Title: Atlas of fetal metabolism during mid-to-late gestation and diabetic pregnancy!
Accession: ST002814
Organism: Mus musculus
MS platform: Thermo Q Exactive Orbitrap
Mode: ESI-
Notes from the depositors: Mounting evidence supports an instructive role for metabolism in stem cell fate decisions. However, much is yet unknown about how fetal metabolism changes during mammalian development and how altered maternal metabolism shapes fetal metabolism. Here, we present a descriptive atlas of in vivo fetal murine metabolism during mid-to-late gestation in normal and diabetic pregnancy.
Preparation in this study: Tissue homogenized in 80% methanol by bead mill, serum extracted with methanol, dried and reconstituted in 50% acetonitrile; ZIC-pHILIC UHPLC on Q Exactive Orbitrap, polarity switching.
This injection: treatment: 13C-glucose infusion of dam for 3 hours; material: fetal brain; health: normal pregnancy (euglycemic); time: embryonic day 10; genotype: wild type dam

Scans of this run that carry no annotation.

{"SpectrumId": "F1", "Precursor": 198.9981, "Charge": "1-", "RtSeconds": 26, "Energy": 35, "mz": [146.9860, 128.9950, 68.9941, 58.9923], "h": [0.147, 1.000, 0.281, 0.224]}

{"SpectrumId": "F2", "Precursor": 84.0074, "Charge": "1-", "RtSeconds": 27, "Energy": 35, "mz": [71.2773, 66.1423, 53.9267, 51.0882], "h": [0.849, 0.968, 1.000, 0.724]}

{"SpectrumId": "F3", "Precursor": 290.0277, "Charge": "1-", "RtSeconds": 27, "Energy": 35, "mz": [200.2135, 178.0194, 166.0524, 136.9440, 128.8748, 85.0959, 67.9007], "h": [0.053, 0.054, 1.000, 0.044, 0.050, 0.045, 0.045]}

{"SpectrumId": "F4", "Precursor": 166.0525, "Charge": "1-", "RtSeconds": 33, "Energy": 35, "mz": [166.0525, 80.9634, 79.9556, 68.9941], "h": [1.000, 0.029, 0.385, 0.043]}

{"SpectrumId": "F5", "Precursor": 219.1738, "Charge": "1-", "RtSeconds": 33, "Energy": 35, "mz": [219.2694, 219.2465, 219.2202, 219.1739, 219.1392, 219.1139, 219.0905], "h": [0.009, 0.005, 0.010, 1.000, 0.014, 0.008, 0.012]}

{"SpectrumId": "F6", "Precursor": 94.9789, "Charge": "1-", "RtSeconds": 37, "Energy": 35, "mz": [94.9788, 76.9683], "h": [0.815, 1.000]}

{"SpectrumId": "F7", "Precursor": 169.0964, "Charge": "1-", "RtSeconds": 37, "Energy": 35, "mz": [169.0964, 142.1217, 140.0695, 125.0953, 116.1016, 75.0698, 71.0120, 68.0126], "h": [1.000, 0.031, 0.025, 0.042, 0.024, 0.019, 0.071, 0.029]}

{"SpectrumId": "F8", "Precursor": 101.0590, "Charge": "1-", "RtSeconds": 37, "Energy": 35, "mz": [101.0590, 99.0408, 61.9867, 60.9915, 56.9942], "h": [1.000, 0.058, 0.097, 0.558, 0.882]}

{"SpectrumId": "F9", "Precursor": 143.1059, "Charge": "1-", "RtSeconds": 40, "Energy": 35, "mz": [143.1058, 110.9657, 99.0434, 83.0485, 78.9983], "h": [1.000, 0.015, 0.061, 0.017, 0.028]}

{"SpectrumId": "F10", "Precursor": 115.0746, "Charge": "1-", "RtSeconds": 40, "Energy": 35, "mz": [115.0747, 98.0229, 95.0131, 71.0486, 71.0122, 68.9940, 65.0813, 59.0122], "h": [1.000, 0.046, 0.032, 0.086, 0.553, 0.064, 0.025, 0.049]}

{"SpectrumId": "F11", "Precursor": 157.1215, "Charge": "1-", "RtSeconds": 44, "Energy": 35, "mz": [157.1216, 129.0538, 113.0590, 90.9696, 74.9922], "h": [1.000, 0.034, 0.112, 0.132, 0.020]}

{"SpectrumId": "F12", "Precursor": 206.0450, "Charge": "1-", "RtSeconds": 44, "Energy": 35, "mz": [166.0525, 79.9556], "h": [1.000, 0.066]}

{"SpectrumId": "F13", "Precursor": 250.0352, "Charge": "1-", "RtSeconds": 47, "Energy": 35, "mz": [166.0524, 79.9558], "h": [1.000, 0.034]}

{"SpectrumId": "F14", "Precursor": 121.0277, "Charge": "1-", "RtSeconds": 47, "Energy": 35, "mz": [121.0277, 93.0330, 50.4623], "h": [1.000, 0.311, 0.048]}

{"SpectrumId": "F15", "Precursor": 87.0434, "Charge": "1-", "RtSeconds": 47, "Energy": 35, "mz": [87.0434, 74.8306, 71.7494, 68.7007, 58.4162, 52.2915], "h": [1.000, 0.037, 0.032, 0.029, 0.027, 0.030]}

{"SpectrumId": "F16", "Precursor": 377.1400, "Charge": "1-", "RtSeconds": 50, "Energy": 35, "mz": [166.0525, 79.9557], "h": [1.000, 0.050]}

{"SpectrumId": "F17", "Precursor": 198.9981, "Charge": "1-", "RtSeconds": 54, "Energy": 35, "mz": [146.9855, 128.9950, 68.9941, 58.9923], "h": [0.133, 1.000, 0.240, 0.227]}

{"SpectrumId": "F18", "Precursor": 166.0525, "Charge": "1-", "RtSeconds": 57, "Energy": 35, "mz": [166.0525, 80.9635, 79.9556, 68.9940], "h": [1.000, 0.026, 0.367, 0.041]}

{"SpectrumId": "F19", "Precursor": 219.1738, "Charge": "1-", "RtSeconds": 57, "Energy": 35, "mz": [219.2562, 219.2194, 219.1739, 219.1393, 219.1150, 219.0799], "h": [0.011, 0.009, 1.000, 0.013, 0.006, 0.008]}

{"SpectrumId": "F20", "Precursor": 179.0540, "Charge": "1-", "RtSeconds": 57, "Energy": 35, "mz": [179.0540, 174.0547, 161.0438, 155.0952, 117.0979, 110.8993], "h": [1.000, 0.627, 0.622, 0.596, 0.617, 0.539]}

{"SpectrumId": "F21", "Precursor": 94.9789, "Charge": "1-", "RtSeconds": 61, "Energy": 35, "mz": [94.9788, 76.9683], "h": [0.816, 1.000]}

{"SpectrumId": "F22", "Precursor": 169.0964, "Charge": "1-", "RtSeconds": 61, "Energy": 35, "mz": [169.0964, 140.0700, 125.0952, 96.9234, 81.9511, 71.0121], "h": [1.000, 0.024, 0.054, 0.019, 0.023, 0.081]}

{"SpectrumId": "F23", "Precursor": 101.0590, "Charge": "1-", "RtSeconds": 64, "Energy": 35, "mz": [101.0590, 99.0409, 61.9867, 60.9915, 56.9942], "h": [1.000, 0.045, 0.109, 0.545, 0.937]}

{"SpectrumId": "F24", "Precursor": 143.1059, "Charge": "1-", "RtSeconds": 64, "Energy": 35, "mz": [143.1058, 117.0219, 99.9239, 99.0433, 80.1034, 78.9982, 76.9894], "h": [1.000, 0.013, 0.020, 0.054, 0.015, 0.042, 0.014]}

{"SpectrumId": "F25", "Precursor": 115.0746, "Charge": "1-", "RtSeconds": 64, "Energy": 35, "mz": [115.0746, 98.0840, 71.0484, 71.0122, 68.9940, 59.0121], "h": [1.000, 0.026, 0.095, 0.494, 0.084, 0.038]}

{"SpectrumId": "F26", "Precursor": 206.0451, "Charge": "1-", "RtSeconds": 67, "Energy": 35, "mz": [166.0525, 79.9555], "h": [1.000, 0.077]}

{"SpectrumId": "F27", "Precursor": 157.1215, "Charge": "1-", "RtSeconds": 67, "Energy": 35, "mz": [157.1216, 113.0590, 90.9697, 50.0802], "h": [1.000, 0.098, 0.135, 0.012]}

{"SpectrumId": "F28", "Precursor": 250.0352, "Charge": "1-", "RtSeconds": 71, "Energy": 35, "mz": [166.0525], "h": [1.000]}

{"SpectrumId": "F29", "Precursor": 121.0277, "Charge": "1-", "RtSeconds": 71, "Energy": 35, "mz": [121.0277, 93.0332, 79.9559, 76.9865], "h": [1.000, 0.236, 0.081, 0.065]}

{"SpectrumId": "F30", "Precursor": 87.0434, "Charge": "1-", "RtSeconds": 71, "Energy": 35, "mz": [87.0434, 79.9782, 69.4638, 57.0653], "h": [1.000, 0.035, 0.030, 0.030]}

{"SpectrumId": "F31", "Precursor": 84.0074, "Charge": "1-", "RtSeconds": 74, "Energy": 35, "mz": [74.7399, 69.7964, 65.7393, 64.8617], "h": [1.000, 0.879, 0.944, 0.887]}

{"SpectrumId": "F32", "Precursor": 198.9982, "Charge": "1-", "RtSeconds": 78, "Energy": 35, "mz": [146.9858, 128.9950, 68.9941, 58.9923], "h": [0.167, 1.000, 0.279, 0.237]}

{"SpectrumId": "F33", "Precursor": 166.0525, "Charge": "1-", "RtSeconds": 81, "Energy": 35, "mz": [166.0525, 80.9635, 79.9556, 68.9941], "h": [1.000, 0.030, 0.366, 0.057]}

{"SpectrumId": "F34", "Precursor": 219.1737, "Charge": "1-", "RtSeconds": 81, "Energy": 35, "mz": [219.2647, 219.1739, 219.1385, 219.0945], "h": [0.011, 1.000, 0.006, 0.007]}

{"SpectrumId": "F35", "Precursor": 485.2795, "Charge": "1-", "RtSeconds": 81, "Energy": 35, "mz": [485.2797, 469.2481, 53.9213, 53.9183], "h": [1.000, 0.006, 0.049, 0.011]}

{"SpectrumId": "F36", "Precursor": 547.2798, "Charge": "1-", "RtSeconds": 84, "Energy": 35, "mz": [485.2797, 53.9212], "h": [1.000, 0.049]}

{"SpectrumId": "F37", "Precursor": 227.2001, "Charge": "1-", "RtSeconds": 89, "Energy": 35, "mz": [227.2366, 227.2000, 227.1528, 227.1149], "h": [0.013, 1.000, 0.011, 0.011]}

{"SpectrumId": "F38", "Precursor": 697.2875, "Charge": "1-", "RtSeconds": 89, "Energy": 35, "mz": [297.1244, 60.9915], "h": [0.041, 1.000]}

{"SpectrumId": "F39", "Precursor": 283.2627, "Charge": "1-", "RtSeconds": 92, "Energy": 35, "mz": [283.2626, 283.1960, 283.1275], "h": [1.000, 0.010, 0.008]}

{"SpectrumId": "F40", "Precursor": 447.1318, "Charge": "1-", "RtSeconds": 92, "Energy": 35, "mz": [447.1316, 417.1215, 225.0063, 205.1581, 179.0094, 158.9238, 148.9992, 78.9574], "h": [1.000, 0.011, 0.015, 0.008, 0.012, 0.006, 0.035, 0.057]}

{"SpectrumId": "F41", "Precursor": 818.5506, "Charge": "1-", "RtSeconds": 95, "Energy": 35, "mz": [281.2468, 279.2313, 255.2313, 253.2156, 181.0255, 179.0095, 163.0147, 152.9940, 124.9990, 78.9573], "h": [0.882, 0.771, 1.000, 0.786, 0.048, 0.110, 0.092, 0.170, 0.602, 0.308]}

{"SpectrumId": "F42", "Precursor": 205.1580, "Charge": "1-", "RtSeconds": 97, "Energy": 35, "mz": [205.2346, 205.1989, 205.1580, 205.0914, 205.0689], "h": [0.015, 0.008, 1.000, 0.007, 0.006]}

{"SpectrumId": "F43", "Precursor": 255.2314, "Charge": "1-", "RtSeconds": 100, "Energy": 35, "mz": [255.2841, 255.2773, 255.2313, 255.2021, 255.1735, 255.1326], "h": [0.006, 0.007, 1.000, 0.007, 0.006, 0.008]}

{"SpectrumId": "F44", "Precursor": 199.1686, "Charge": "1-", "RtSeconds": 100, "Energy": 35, "mz": [199.1686, 155.1423, 146.9856, 129.9983, 128.9950, 68.9940, 58.9923], "h": [1.000, 0.006, 0.013, 0.007, 0.096, 0.026, 0.022]}

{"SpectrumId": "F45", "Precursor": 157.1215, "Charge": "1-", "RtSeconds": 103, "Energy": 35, "mz": [157.1700, 157.1429, 157.1216, 157.0666], "h": [0.010, 0.015, 1.000, 0.012]}

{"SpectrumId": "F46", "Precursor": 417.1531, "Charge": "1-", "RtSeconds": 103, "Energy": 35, "mz": [135.0432], "h": [1.000]}

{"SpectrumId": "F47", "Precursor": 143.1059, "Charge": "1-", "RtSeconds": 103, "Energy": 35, "mz": [143.1551, 143.1440, 143.1058, 143.0619], "h": [0.010, 0.009, 1.000, 0.011]}

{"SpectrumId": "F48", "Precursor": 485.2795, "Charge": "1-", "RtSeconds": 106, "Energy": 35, "mz": [485.2795, 469.2495, 53.9213, 53.9183], "h": [1.000, 0.005, 0.049, 0.012]}

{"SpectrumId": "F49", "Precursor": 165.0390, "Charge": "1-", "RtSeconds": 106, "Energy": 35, "mz": [165.0391, 150.0076, 149.0078, 121.0277, 92.9996, 91.0204, 79.9556, 74.9890], "h": [0.191, 0.072, 1.000, 0.037, 0.039, 0.032, 0.161, 0.048]}

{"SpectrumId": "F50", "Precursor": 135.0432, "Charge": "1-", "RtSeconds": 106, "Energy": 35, "mz": [135.0433, 109.9403, 108.0197, 107.0479, 93.0328, 91.0534, 75.0067], "h": [1.000, 0.358, 0.046, 0.033, 0.025, 0.133, 0.022]}

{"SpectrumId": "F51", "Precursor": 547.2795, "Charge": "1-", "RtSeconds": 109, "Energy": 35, "mz": [485.2798, 53.9212], "h": [1.000, 0.050]}

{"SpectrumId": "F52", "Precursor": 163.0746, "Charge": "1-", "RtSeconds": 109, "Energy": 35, "mz": [163.0747, 133.0639, 118.0725, 117.0692, 108.0200, 93.0328], "h": [1.000, 0.028, 0.039, 0.794, 0.064, 0.043]}

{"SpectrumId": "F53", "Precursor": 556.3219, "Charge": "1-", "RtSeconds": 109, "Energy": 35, "mz": [409.2339, 255.2314, 180.0175, 179.0098, 163.0147, 152.9940, 124.9991, 111.9550, 96.9678, 78.9573], "h": [0.067, 1.000, 0.093, 0.045, 0.042, 0.714, 0.244, 0.042, 0.065, 0.380]}

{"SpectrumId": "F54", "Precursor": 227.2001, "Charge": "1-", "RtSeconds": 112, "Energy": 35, "mz": [227.2001, 209.1638], "h": [1.000, 0.008]}

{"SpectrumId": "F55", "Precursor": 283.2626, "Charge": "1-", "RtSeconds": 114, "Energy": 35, "mz": [283.2626, 283.1968, 283.1381], "h": [1.000, 0.008, 0.011]}

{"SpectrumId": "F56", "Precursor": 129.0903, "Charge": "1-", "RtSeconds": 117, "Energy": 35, "mz": [129.0902, 110.8470, 101.0584, 96.8980, 85.0277, 68.9939, 66.9972], "h": [1.000, 0.072, 0.071, 0.058, 0.083, 0.107, 0.052]}

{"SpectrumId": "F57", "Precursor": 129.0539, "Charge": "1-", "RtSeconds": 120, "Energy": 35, "mz": [129.0540, 63.9200], "h": [1.000, 0.084]}

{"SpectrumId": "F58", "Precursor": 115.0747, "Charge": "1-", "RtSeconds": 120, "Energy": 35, "mz": [115.0747, 85.1141, 74.0935, 71.0123, 68.9939], "h": [1.000, 0.009, 0.010, 0.022, 0.013]}

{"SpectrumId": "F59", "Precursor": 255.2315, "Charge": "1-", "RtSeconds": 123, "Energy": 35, "mz": [255.3343, 255.2313, 255.1402, 255.1138], "h": [0.011, 1.000, 0.005, 0.010]}

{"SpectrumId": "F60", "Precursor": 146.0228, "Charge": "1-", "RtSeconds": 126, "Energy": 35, "mz": [126.8997, 121.0308, 117.9229, 99.0071, 87.0070, 85.0278, 73.0278, 69.0778, 59.0121], "h": [0.124, 1.000, 0.097, 0.391, 0.413, 0.298, 0.145, 0.097, 0.125]}

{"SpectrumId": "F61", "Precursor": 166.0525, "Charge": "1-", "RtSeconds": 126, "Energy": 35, "mz": [153.0045, 125.0947, 125.0222, 97.0272, 82.0272, 81.9594, 81.9515, 81.0327, 71.0119], "h": [0.122, 0.135, 0.127, 0.088, 0.067, 0.144, 1.000, 0.420, 0.109]}

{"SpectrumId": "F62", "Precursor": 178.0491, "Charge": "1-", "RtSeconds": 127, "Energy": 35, "mz": [150.0031, 148.9991, 136.0385, 135.0435, 78.9572], "h": [0.039, 1.000, 0.033, 0.075, 0.239]}

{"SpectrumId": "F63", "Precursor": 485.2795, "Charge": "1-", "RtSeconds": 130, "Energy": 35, "mz": [485.2796, 53.9213, 53.9184], "h": [1.000, 0.048, 0.011]}

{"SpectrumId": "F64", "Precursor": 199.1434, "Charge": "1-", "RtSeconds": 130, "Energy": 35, "mz": [182.1365, 181.1328, 135.0432, 128.9951, 68.9940, 58.9923], "h": [0.045, 1.000, 0.137, 0.189, 0.044, 0.044]}

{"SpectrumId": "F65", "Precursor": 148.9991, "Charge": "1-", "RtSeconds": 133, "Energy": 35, "mz": [148.9991, 96.9680, 79.9557, 78.9573], "h": [1.000, 0.022, 0.016, 0.512]}

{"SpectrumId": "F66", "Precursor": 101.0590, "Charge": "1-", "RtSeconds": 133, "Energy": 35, "mz": [101.0590, 99.0407, 73.0278, 60.9915, 56.9942], "h": [1.000, 0.010, 0.014, 0.164, 0.266]}

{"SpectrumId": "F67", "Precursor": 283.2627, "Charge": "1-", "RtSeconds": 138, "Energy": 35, "mz": [283.3977, 283.3286, 283.2626, 283.1453], "h": [0.010, 0.010, 1.000, 0.008]}

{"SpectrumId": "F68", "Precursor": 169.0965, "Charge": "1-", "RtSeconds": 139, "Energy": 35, "mz": [169.0964, 153.0890, 142.1220, 140.0702, 126.0903, 125.0952, 125.0230, 81.0327, 71.0121, 66.0330], "h": [1.000, 0.022, 0.062, 0.017, 0.043, 0.067, 0.025, 0.058, 0.068, 0.022]}

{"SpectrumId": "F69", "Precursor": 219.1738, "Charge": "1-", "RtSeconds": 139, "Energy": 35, "mz": [219.1739, 172.0598, 128.0696, 71.0120], "h": [1.000, 0.012, 0.009, 0.007]}

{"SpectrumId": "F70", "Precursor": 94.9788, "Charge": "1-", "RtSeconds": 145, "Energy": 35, "mz": [94.9788, 76.9683], "h": [0.844, 1.000]}

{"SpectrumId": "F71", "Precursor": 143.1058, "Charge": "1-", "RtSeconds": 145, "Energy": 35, "mz": [143.1058, 125.0592, 100.0750, 99.9239, 99.0799, 99.0432, 83.0481, 78.9982, 74.0230, 71.0485], "h": [1.000, 0.018, 0.018, 0.029, 0.018, 0.038, 0.015, 0.026, 0.104, 0.015]}

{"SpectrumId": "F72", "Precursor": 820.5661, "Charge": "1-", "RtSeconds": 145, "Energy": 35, "mz": [281.2470, 255.2315, 253.2170, 179.0096, 163.0148, 152.9939, 124.9991, 78.9573], "h": [0.879, 1.000, 0.040, 0.064, 0.076, 0.091, 0.462, 0.208]}

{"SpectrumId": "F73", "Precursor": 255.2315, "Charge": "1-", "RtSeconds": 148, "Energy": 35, "mz": [255.3370, 255.2884, 255.2314, 255.1107], "h": [0.011, 0.007, 1.000, 0.008]}

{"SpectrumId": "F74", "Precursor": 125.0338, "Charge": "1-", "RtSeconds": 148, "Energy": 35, "mz": [125.0337, 97.0275, 83.9896, 81.0327, 69.0329], "h": [1.000, 0.064, 0.030, 0.071, 0.079]}

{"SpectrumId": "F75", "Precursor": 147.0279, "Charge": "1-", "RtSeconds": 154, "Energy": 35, "mz": [147.0272, 129.0181, 121.0308, 120.0642, 87.0069, 85.0275, 73.0284, 72.9913, 71.0483, 57.0331], "h": [1.000, 0.321, 0.352, 0.335, 0.724, 0.441, 0.279, 0.343, 0.294, 0.398]}

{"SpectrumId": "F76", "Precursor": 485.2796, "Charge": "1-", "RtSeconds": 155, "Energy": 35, "mz": [485.2797, 242.9816, 78.9573, 53.9213, 53.9184], "h": [1.000, 0.006, 0.005, 0.048, 0.011]}

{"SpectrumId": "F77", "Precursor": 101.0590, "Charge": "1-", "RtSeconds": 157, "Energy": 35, "mz": [101.0590, 99.0409, 73.0278, 61.9867, 60.9915, 56.9942], "h": [1.000, 0.019, 0.014, 0.013, 0.222, 0.389]}

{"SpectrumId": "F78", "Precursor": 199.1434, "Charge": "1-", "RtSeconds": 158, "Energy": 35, "mz": [182.1364, 181.1328, 155.1064, 146.9854, 139.1106, 135.0431, 128.9950, 68.9941, 58.9923], "h": [0.043, 1.000, 0.042, 0.135, 0.032, 0.130, 0.899, 0.259, 0.170]}

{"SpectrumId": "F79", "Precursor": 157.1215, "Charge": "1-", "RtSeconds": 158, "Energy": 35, "mz": [157.1217, 116.0702, 114.0905, 114.0541, 113.0950, 113.0592, 93.0327, 90.9697, 79.9556, 74.0230], "h": [1.000, 0.101, 0.022, 0.028, 0.023, 0.148, 0.049, 0.056, 0.039, 0.040]}

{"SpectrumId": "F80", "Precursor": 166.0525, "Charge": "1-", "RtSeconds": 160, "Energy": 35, "mz": [153.0048, 125.0951, 91.8663, 81.9594, 81.9514, 68.9939, 54.9132], "h": [0.091, 0.160, 0.073, 0.191, 1.000, 0.060, 0.053]}

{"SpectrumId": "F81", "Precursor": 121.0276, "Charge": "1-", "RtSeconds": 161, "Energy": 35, "mz": [121.0277, 93.0329, 85.0974, 77.0378, 56.0246], "h": [1.000, 0.084, 0.016, 0.014, 0.013]}

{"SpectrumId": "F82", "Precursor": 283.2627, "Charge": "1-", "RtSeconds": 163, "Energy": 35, "mz": [283.3865, 283.2625, 283.1957, 283.1230], "h": [0.011, 1.000, 0.007, 0.008]}

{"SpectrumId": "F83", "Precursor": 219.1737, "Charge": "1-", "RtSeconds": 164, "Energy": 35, "mz": [219.1738, 88.0386, 87.0069], "h": [1.000, 0.010, 0.006]}

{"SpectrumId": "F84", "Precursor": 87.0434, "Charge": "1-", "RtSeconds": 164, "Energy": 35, "mz": [87.0434, 69.0991], "h": [1.000, 0.008]}

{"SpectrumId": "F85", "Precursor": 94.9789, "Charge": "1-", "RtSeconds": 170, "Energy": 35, "mz": [94.9788, 76.9683], "h": [0.826, 1.000]}

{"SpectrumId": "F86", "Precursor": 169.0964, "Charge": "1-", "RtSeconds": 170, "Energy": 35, "mz": [169.0964, 150.9871, 142.1218, 125.0955, 124.9333, 120.1511, 108.0797, 104.9500, 96.9582, 71.0120], "h": [1.000, 0.139, 0.074, 0.071, 0.030, 0.026, 0.030, 0.028, 0.055, 0.105]}

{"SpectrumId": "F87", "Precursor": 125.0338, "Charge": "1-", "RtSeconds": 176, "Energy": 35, "mz": [125.0338, 122.8413, 97.0279, 96.9587, 86.0664, 81.0333, 69.0333, 66.9933], "h": [1.000, 0.040, 0.048, 0.109, 0.031, 0.050, 0.037, 0.036]}

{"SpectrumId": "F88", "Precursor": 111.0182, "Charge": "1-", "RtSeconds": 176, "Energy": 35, "mz": [111.0183, 83.0121, 68.0124, 67.0172], "h": [1.000, 0.031, 0.012, 0.011]}

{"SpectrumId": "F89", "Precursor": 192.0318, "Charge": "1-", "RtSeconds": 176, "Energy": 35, "mz": [176.9200, 149.0587, 138.0365, 124.0056, 106.9790, 80.9636, 79.9556, 78.0965, 59.0123], "h": [0.168, 0.183, 0.235, 1.000, 0.357, 0.360, 0.260, 0.147, 0.203]}

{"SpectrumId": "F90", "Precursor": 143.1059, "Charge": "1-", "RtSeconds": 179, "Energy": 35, "mz": [143.1059, 100.0388, 100.0206, 99.9591, 99.9529, 99.9233, 99.0800, 99.0432, 78.9982, 74.0230], "h": [1.000, 0.023, 0.063, 0.015, 0.016, 0.017, 0.016, 0.048, 0.027, 0.054]}

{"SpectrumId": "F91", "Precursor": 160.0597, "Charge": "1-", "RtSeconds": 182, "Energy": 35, "mz": [160.0598, 116.0700, 98.0593, 89.0228, 88.0387, 87.0071, 72.0438, 71.0122, 60.9915, 59.0122], "h": [1.000, 0.375, 0.089, 0.135, 0.860, 0.129, 0.174, 0.092, 0.551, 0.102]}

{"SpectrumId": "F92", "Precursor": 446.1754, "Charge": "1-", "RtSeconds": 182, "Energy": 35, "mz": [218.1019, 146.0805, 88.0387, 71.0122], "h": [0.659, 0.365, 1.000, 0.074]}

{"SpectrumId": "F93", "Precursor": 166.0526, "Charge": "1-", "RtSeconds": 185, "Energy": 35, "mz": [153.0047, 150.9874, 124.0747, 96.0437, 82.9590, 81.9515, 75.0124, 69.9969, 68.9938], "h": [0.089, 0.312, 0.102, 0.090, 0.080, 1.000, 0.056, 0.096, 0.068]}

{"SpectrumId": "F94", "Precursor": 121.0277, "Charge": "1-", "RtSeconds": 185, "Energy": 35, "mz": [121.0277, 93.0329, 69.9773, 57.9953], "h": [1.000, 0.088, 0.014, 0.017]}

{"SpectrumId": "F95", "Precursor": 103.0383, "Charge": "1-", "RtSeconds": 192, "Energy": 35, "mz": [103.0383, 101.0228, 85.0277, 60.0075, 57.0330], "h": [1.000, 0.023, 0.025, 0.014, 0.455]}

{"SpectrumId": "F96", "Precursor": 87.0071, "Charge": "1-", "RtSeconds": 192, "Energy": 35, "mz": [87.0071, 59.9836, 59.0122], "h": [1.000, 0.047, 0.085]}

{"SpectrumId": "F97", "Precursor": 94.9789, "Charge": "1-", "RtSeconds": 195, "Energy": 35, "mz": [94.9788, 76.9683], "h": [0.803, 1.000]}

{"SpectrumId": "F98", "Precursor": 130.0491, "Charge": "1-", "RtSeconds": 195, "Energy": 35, "mz": [130.0491, 89.0420, 88.0387, 86.0230, 85.0643, 74.0231], "h": [0.099, 0.034, 1.000, 0.044, 0.053, 0.032]}

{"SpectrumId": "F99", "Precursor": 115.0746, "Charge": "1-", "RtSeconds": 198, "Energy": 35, "mz": [115.0747, 98.0234, 73.0386, 72.0439, 71.0487, 71.0122, 68.9943, 59.0122, 55.8970], "h": [1.000, 0.028, 0.026, 0.025, 0.207, 0.545, 0.040, 0.043, 0.019]}

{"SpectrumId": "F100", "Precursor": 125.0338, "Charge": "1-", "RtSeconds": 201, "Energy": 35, "mz": [125.0341, 111.9546, 105.9450, 78.9573, 70.9468, 62.9626], "h": [0.802, 0.196, 0.123, 0.403, 0.114, 1.000]}
